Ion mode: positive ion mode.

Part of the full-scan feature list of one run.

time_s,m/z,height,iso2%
925,630.553,3.3e1,-
925,595.557,3.1e1,-
925,284.898,3.0e1,-
925,827.420,2.3e1,-
925,470.441,2.0e1,-
926,182.963,6.0e1,-
926,534.468,5.2e1,-
926,733.398,4.1e1,-
926,561.473,2.5e1,-
926,608.565,6.8e1,-
926,383.255,5.6e1,-
926,632.566,4.6e1,-
927,775.401,7.3e1,-
927,522.475,5.6e1,-
927,540.513,4.7e1,-
927,520.449,3.7e1,-
927,565.516,3.4e1,-
927,577.499,3.2e1,-
927,603.514,2.4e1,-
927,338.331,2.0e1,-
928,526.501,4.2e1,-
928,588.512,4.2e1,-
928,607.546,3.7e1,-
928,600.501,3.6e1,-
928,621.568,3.4e1,-
928,523.454,3.0e1,-
928,555.526,2.7e1,-
928,647.575,2.3e1,-
928,513.486,1.5e1,-
928,616.548,3.5e1,-
928,670.573,2.1e1,-
929,551.493,3.6e1,-
929,628.526,3.2e1,-
929,525.494,2.9e1,-
929,482.439,2.7e1,-
929,623.585,2.6e1,-
929,337.266,2.2e1,-
929,694.648,2.1e1,-
929,582.554,3.9e1,-
929,572.482,3.4e1,-
929,551.504,3.0e1,-
929,117.968,2.2e1,-
929,241.877,1.8e1,-
929,712.606,1.7e1,-
930,729.353,8.2e1,-
930,524.483,6.4e1,-
930,660.595,3.4e1,-
930,575.502,3.0e1,-
930,569.550,2.3e1,-
930,732.659,1.5e1,-
930,564.513,7.0e1,-
930,540.504,4.8e1,-
930,223.985,4.4e1,-
930,686.606,3.0e1,-
930,547.456,2.4e1,-
930,612.495,2.3e1,-
930,447.223,1.7e1,-
930,273.161,1.6e1,-
931,334.295,7.0e1,-
931,580.535,5.6e1,-
931,646.583,4.4e1,-
931,635.578,3.5e1,-
931,463.274,8.7e1,-
931,650.613,4.5e1,-
931,666.608,3.2e1,-
931,783.532,2.4e1,-
932,567.525,3.5e1,-
932,644.563,3.5e1,-
932,574.497,4.7e1,-
932,568.537,4.6e1,-
932,115.968,3.2e1,-
932,686.596,3.1e1,-
933,610.575,4.0e1,-
933,115.971,4.0e1,-
933,692.637,2.9e1,-
933,103.961,2.4e1,-
933,594.550,6.9e1,-
933,510.466,4.8e1,-
933,512.483,4.7e1,-
933,581.540,3.1e1,-
934,622.583,6.3e1,-
934,548.482,5.8e1,-
934,624.607,4.2e1,-
934,565.509,3.6e1,-
934,494.431,3.1e1,-
934,690.623,2.9e1,-
934,609.561,2.9e1,-
934,535.461,2.1e1,-
934,313.892,1.9e1,-
934,552.511,7.6e1,-
934,562.492,6.7e1,-
934,554.528,6.5e1,-
934,618.545,5.2e1,-
934,186.980,4.9e1,-
934,704.637,2.6e1,-
934,545.462,2.0e1,-
934,705.408,1.6e1,-
935,580.535,6.8e1,-
935,584.553,3.2e1,-
935,524.483,5.7e1,-
935,537.480,4.2e1,-
935,614.520,3.4e1,-
935,631.543,2.3e1,-
935,643.533,2.3e1,-
935,117.968,1.7e1,-
935,634.365,1.5e1,-
936,338.325,4.9e1,-
936,648.580,3.9e1,-
936,633.371,3.9e1,-
936,616.368,3.5e1,-
936,110.025,3.0e1,-
936,634.572,5.2e1,-
936,588.512,5.1e1,-
936,508.451,4.6e1,-
936,586.494,3.5e1,-
936,589.497,3.5e1,-
936,652.618,3.3e1,-
936,619.562,3.3e1,-
936,245.873,3.0e1,-
936,506.442,2.9e1,-
936,583.568,2.0e1,-
936,694.668,2.0e1,-
937,520.451,3.7e1,-
937,625.607,2.6e1,-
937,585.454,1.9e1,-
937,578.525,8.2e1,-
937,566.517,8.0e1,-
937,540.514,6.3e1,-
937,510.472,4.6e1,-
937,158.961,1.8e1,-
938,644.569,3.6e1,-
938,658.583,3.6e1,-
938,605.538,3.5e1,-
938,569.545,3.0e1,-
938,673.582,2.1e1,-
938,620.558,6.0e1,-
938,660.590,4.7e1,-
938,145.958,4.2e1,-
938,593.535,4.0e1,-
938,186.975,3.9e1,-
938,939.506,3.1e1,-
938,642.560,2.9e1,-
938,521.454,2.0e1,-
939,782.495,5.5e1,-
939,612.564,3.0e1,-
939,498.459,2.8e1,-
939,110.022,3.0e1,-
939,647.582,3.0e1,-
939,468.418,2.9e1,-
939,939.523,2.8e1,-
939,165.990,2.4e1,-
939,765.410,2.3e1,-
940,590.519,7.6e1,-
940,932.563,3.7e1,-
940,555.526,3.4e1,-
940,511.472,2.6e1,-
940,702.632,2.3e1,-
940,480.422,2.3e1,-
940,141.982,5.9e1,-
940,608.574,5.5e1,-
940,932.535,3.9e1,-
941,406.310,6.3e1,-
941,579.527,5.6e1,-
941,563.508,4.1e1,-
941,534.461,3.9e1,-
941,223.985,3.9e1,-
941,569.534,2.9e1,-
941,583.558,2.8e1,-
941,384.334,2.2e1,-
941,482.439,2.0e1,-
941,568.400,1.8e1,-
941,550.491,7.9e1,-
941,566.389,4.3e1,-
941,595.556,4.1e1,-
941,686.600,3.5e1,-
941,537.477,3.4e1,-
941,607.548,3.3e1,-
941,549.370,2.7e1,-
941,626.493,2.7e1,-
941,611.580,2.0e1,-
941,229.139,1.7e1,-
941,701.600,1.6e1,-
942,592.532,7.3e1,-
942,656.553,3.6e1,-
942,628.529,3.6e1,-
942,688.625,3.5e1,-
942,659.565,2.3e1,-
942,499.464,1.6e1,-
942,577.509,4.8e1,-
942,471.216,3.0e1,-
942,484.449,2.6e1,-
942,245.875,2.5e1,-
942,138.984,2.4e1,-
942,927.161,1.9e1,-
942,683.554,1.5e1,-
943,564.514,8.4e1,-
943,622.573,7.0e1,-
943,365.254,5.1e1,-
943,616.530,5.0e1,-
943,596.559,4.8e1,-
943,526.490,4.4e1,-
943,678.639,3.2e1,-
943,554.519,7.4e1,-
943,608.566,6.9e1,-
943,522.467,4.8e1,-
943,581.542,4.2e1,-
943,600.517,3.1e1,-
943,506.431,2.7e1,-
943,142.990,2.3e1,-
944,646.576,5.2e1,-
944,508.454,4.9e1,-
944,631.549,2.7e1,-
944,744.673,1.6e1,-
944,100.965,1.6e1,-
944,536.486,5.4e1,-
944,603.518,3.7e1,-
944,520.461,3.5e1,-
944,365.246,3.5e1,-
944,165.989,2.5e1,-
945,602.525,5.6e1,-
945,634.583,5.6e1,-
945,563.492,3.7e1,-
945,637.583,3.0e1,-
945,805.487,1.5e1,-
945,184.983,8.4e1,-
945,538.496,7.6e1,-
945,622.584,6.2e1,-
945,618.551,6.1e1,-
945,644.561,4.4e1,-
945,528.512,2.3e1,-
945,456.425,1.7e1,-
946,552.506,9.0e1,-
946,534.469,4.9e1,-
946,690.636,3.4e1,-
946,642.535,3.4e1,-
946,546.454,3.0e1,-
946,584.464,2.1e1,-
946,636.596,6.9e1,-
946,524.480,6.4e1,-
946,975.474,5.6e1,-
946,638.608,5.1e1,-
946,676.629,4.3e1,-
946,494.434,3.7e1,-
946,625.585,3.1e1,-
946,492.416,2.1e1,-
946,273.162,1.9e1,-
947,608.561,7.8e1,-
947,636.587,6.3e1,-
947,813.434,5.7e1,-
947,574.493,5.4e1,-
947,524.369,2.2e1,-
947,511.469,2.2e1,-
947,1167.568,2.0e1,-
947,970.526,2.0e1,-
947,590.524,8.4e1,-
947,712.402,5.7e1,-
947,782.514,5.5e1,-
947,624.593,5.3e1,-
947,616.538,4.9e1,-
947,526.501,4.8e1,-
947,406.305,4.6e1,-
947,512.489,4.1e1,-
947,338.325,3.9e1,-
947,535.468,2.7e1,-
947,352.175,2.2e1,-
948,548.478,5.9e1,-
948,354.179,5.6e1,-
948,529.350,4.7e1,-
948,141.989,3.3e1,-
948,547.438,2.1e1,-
948,536.480,6.7e1,-
948,579.519,5.4e1,-
948,621.571,4.6e1,-
948,619.552,3.5e1,-
948,633.561,3.5e1,-
948,672.595,3.2e1,-
948,523.458,2.8e1,-
948,706.672,2.8e1,-
948,643.541,2.2e1,-
948,505.210,2.1e1,-
948,679.652,1.8e1,-
948,165.994,1.6e1,-
949,553.512,4.9e1,-
949,674.612,4.2e1,-
949,623.574,3.9e1,-
949,146.982,2.5e1,-
949,552.514,8.3e1,-
949,618.537,7.0e1,-
949,496.451,3.5e1,-
949,718.657,2.7e1,-
949,544.433,1.9e1,-
950,644.572,4.5e1,-
950,537.487,3.7e1,-
950,611.584,3.0e1,-
950,744.628,1.5e1,-
950,546.463,3.9e1,-
950,601.511,2.7e1,-
950,511.448,2.1e1,-
950,158.960,1.7e1,-
951,606.542,8.3e1,-
951,550.495,7.7e1,-
951,582.546,6.2e1,-
951,595.546,5.2e1,-
951,581.538,4.9e1,-
951,223.983,3.5e1,-
951,652.623,3.1e1,-
951,686.604,3.0e1,-
951,728.650,1.6e1,-
951,767.397,1.6e1,-
951,566.527,8.9e1,-
951,594.557,7.6e1,-
951,522.470,5.5e1,-
951,526.498,4.8e1,-
951,560.483,4.2e1,-
951,508.443,4.1e1,-
951,584.570,2.6e1,-
951,715.130,2.2e1,-
951,639.626,1.9e1,-
952,632.562,7.5e1,-
952,596.566,6.4e1,-
952,141.985,5.1e1,-
952,614.527,4.2e1,-
952,558.464,2.7e1,-
952,492.425,1.9e1,-
952,485.309,5.4e1,-
952,588.504,4.8e1,-
952,647.580,4.3e1,-
952,689.425,4.1e1,-
952,658.574,3.9e1,-
952,678.633,3.8e1,-
952,542.522,3.3e1,-
952,698.604,2.4e1,-
953,562.498,6.5e1,-
953,646.573,5.1e1,-
953,565.515,4.5e1,-
953,512.472,4.2e1,-
953,563.487,4.2e1,-
953,570.537,3.5e1,-
953,720.653,2.3e1,-
953,1091.540,2.3e1,-
953,533.441,1.9e1,-
953,654.652,1.6e1,-
953,592.539,9.0e1,-
953,536.487,5.6e1,-
953,610.576,5.5e1,-
953,283.257,1.9e1,-
953,559.359,1.7e1,-
954,552.509,8.7e1,-
954,594.547,7.8e1,-
954,144.985,7.0e1,-
954,644.560,5.4e1,-
954,605.540,4.1e1,-
954,382.186,3.7e1,-
954,756.478,3.4e1,-
954,692.646,3.0e1,-
954,442.292,2.3e1,-
954,677.648,2.0e1,-
954,215.121,1.8e1,-
954,380.195,6.0e1,-
954,738.435,5.5e1,-
954,609.566,4.2e1,-
954,676.612,3.9e1,-
954,560.475,3.9e1,-
954,651.617,3.2e1,-
954,243.877,3.1e1,-
954,716.644,2.1e1,-
954,618.373,1.7e1,-
955,634.576,6.8e1,-
955,690.629,3.5e1,-
955,640.610,3.3e1,-
955,484.451,2.2e1,-
955,722.669,1.6e1,-
955,397.277,4.9e1,-
955,631.553,3.2e1,-
955,532.447,3.1e1,-
956,441.286,7.6e1,-
956,600.502,4.0e1,-
956,642.552,3.8e1,-
956,546.471,3.7e1,-
956,186.978,3.7e1,-
956,520.454,3.6e1,-
956,561.469,3.0e1,-
956,544.461,2.1e1,-
956,641.560,2.1e1,-
956,568.539,8.0e1,-
956,608.571,7.8e1,-
956,562.490,7.6e1,-
956,538.503,6.4e1,-
956,773.457,5.6e1,-
956,588.513,5.4e1,-
956,649.591,3.6e1,-
956,688.621,3.3e1,-
956,788.401,1.5e1,-
957,554.526,7.8e1,-
957,595.554,4.9e1,-
957,567.523,4.8e1,-
957,645.564,3.0e1,-
957,146.980,2.8e1,-
957,182.191,2.4e1,-
957,693.649,2.1e1,-
